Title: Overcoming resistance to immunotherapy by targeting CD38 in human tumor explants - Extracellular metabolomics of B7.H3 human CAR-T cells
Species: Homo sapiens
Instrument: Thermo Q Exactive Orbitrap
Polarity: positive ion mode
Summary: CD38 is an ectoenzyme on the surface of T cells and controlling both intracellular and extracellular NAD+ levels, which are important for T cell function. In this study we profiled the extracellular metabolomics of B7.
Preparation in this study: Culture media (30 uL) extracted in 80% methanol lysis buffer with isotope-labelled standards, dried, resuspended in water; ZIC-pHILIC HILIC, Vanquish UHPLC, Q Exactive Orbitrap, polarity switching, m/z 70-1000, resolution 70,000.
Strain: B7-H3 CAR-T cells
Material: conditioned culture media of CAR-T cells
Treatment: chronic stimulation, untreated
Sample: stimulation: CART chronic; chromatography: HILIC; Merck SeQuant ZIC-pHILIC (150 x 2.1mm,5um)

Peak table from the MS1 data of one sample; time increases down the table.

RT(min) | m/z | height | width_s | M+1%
2.00 | 91.736 | 7.0e5 | 9 | -
2.00 | 137.082 | 6.4e5 | 15 | -
2.00 | 115.034 | 6.2e5 | 7 | -
2.00 | 75.026 | 5.4e5 | 10 | -
2.02 | 217.064 | 1.9e6 | 8 | -
2.02 | 100.021 | 1.2e6 | 10 | -
2.02 | 482.294 | 9.1e5 | 9 | -
2.02 | 148.076 | 7.6e5 | 13 | -
2.02 | 375.098 | 7.3e5 | 9 | -
2.02 | 159.092 | 6.3e5 | 8 | -
2.04 | 160.033 | 2.4e6 | 8 | -
2.06 | 477.310 | 1.2e6 | 11 | -
2.08 | 665.208 | 1.6e6 | 10 | 43
2.08 | 381.191 | 7.0e5 | 5 | -
2.08 | 77.281 | 3.4e5 | 6 | -
2.10 | 367.175 | 2.5e6 | 8 | 24
2.10 | 353.047 | 2.3e6 | 8 | -
2.10 | 450.322 | 2.3e6 | 9 | 29
2.10 | 128.053 | 1.9e6 | 11 | -
2.10 | 347.083 | 1.6e6 | 7 | -
2.10 | 414.301 | 1.4e6 | 11 | -
2.10 | 263.121 | 1.2e6 | 8 | -
2.10 | 371.228 | 8.2e5 | 9 | -
2.10 | 703.574 | 7.5e5 | 7 | -
2.10 | 307.166 | 6.7e5 | 6 | -
2.10 | 230.248 | 4.9e5 | 16 | -
2.10 | 111.081 | 3.9e5 | 10 | -
2.12 | 432.311 | 1.7e6 | 10 | 32
2.12 | 379.070 | 1.6e6 | 16 | -
2.12 | 617.246 | 9.4e5 | 5 | -
2.12 | 109.101 | 6.0e5 | 149 | -
2.12 | 467.348 | 5.8e5 | 7 | -
2.12 | 177.102 | 5.5e5 | 10 | -
2.12 | 578.338 | 4.9e5 | 8 | -
2.12 | 313.237 | 4.7e5 | 6 | -
2.12 | 140.107 | 3.0e5 | 16 | -
2.14 | 193.144 | 2.0e6 | 8 | -
2.14 | 329.093 | 1.5e6 | 16 | -
2.14 | 240.232 | 1.4e6 | 13 | -
2.14 | 533.326 | 1.1e6 | 8 | -
2.14 | 231.149 | 8.7e5 | 11 | -
2.14 | 449.136 | 7.1e5 | 6 | -
2.14 | 316.248 | 6.9e5 | 8 | -
2.14 | 295.227 | 6.5e5 | 8 | -
2.14 | 211.144 | 6.1e5 | 7 | -
2.14 | 117.091 | 5.2e5 | 6 | -
2.14 | 223.154 | 5.1e5 | 5 | -
2.14 | 266.173 | 5.0e5 | 5 | -
2.14 | 152.107 | 4.6e5 | 7 | -
2.14 | 210.170 | 4.2e5 | 5 | -
2.14 | 345.067 | 3.8e5 | 7 | -
2.14 | 102.091 | 3.0e5 | 14 | -
2.14 | 225.123 | 3.0e5 | 26 | -
2.14 | 202.119 | 2.9e5 | 9 | -
2.16 | 156.138 | 2.6e6 | 8 | -
2.16 | 253.143 | 1.8e6 | 9 | -
2.16 | 315.264 | 1.6e6 | 8 | 22
2.16 | 321.090 | 1.5e6 | 7 | -
2.16 | 155.107 | 5.5e5 | 63 | -
2.16 | 275.139 | 4.9e5 | 10 | -
2.16 | 249.134 | 4.2e5 | 8 | -
2.16 | 377.128 | 3.4e5 | 5 | -
2.16 | 214.180 | 3.3e5 | 10 | -
2.16 | 73.065 | 3.3e5 | 7 | -
2.16 | 464.314 | 2.8e5 | 5 | -
2.16 | 622.365 | 2.7e5 | 5 | -
2.16 | 167.118 | 2.7e5 | 8 | -
2.18 | 212.165 | 2.7e6 | 6 | -
2.18 | 230.175 | 1.3e6 | 5 | -
2.18 | 233.124 | 1.2e6 | 6 | -
2.18 | 534.312 | 8.0e5 | 6 | -
2.18 | 155.118 | 8.0e5 | 8 | -
2.18 | 142.123 | 6.8e5 | 9 | -
2.18 | 339.155 | 6.8e5 | 6 | -
2.18 | 510.319 | 6.5e5 | 7 | -
2.18 | 620.364 | 6.1e5 | 6 | -
2.18 | 255.106 | 4.8e5 | 6 | -
2.18 | 212.201 | 4.8e5 | 6 | -
2.18 | 267.159 | 4.7e5 | 12 | -
2.18 | 373.083 | 4.6e5 | 7 | -
2.18 | 326.198 | 4.5e5 | 6 | -
2.18 | 368.095 | 4.1e5 | 7 | -
2.18 | 625.319 | 3.8e5 | 6 | -
2.18 | 297.102 | 3.3e5 | 5 | -
2.18 | 208.061 | 3.3e5 | 6 | -
2.18 | 165.113 | 3.3e5 | 9 | -
2.18 | 240.159 | 3.2e5 | 6 | -
2.18 | 121.101 | 2.9e5 | 8 | -
2.18 | 290.108 | 2.9e5 | 7 | -
2.18 | 171.138 | 2.8e5 | 7 | -
2.18 | 123.081 | 2.7e5 | 12 | -
2.18 | 185.117 | 2.7e5 | 13 | -
2.18 | 200.165 | 2.6e5 | 22 | -
2.20 | 446.260 | 2.4e6 | 5 | -
2.20 | 274.107 | 2.2e6 | 6 | -
2.20 | 212.100 | 1.8e6 | 7 | -
2.20 | 374.115 | 1.6e6 | 7 | -
2.20 | 174.149 | 1.5e6 | 8 | -
2.20 | 261.131 | 1.5e6 | 5 | -
2.20 | 490.286 | 1.4e6 | 6 | -
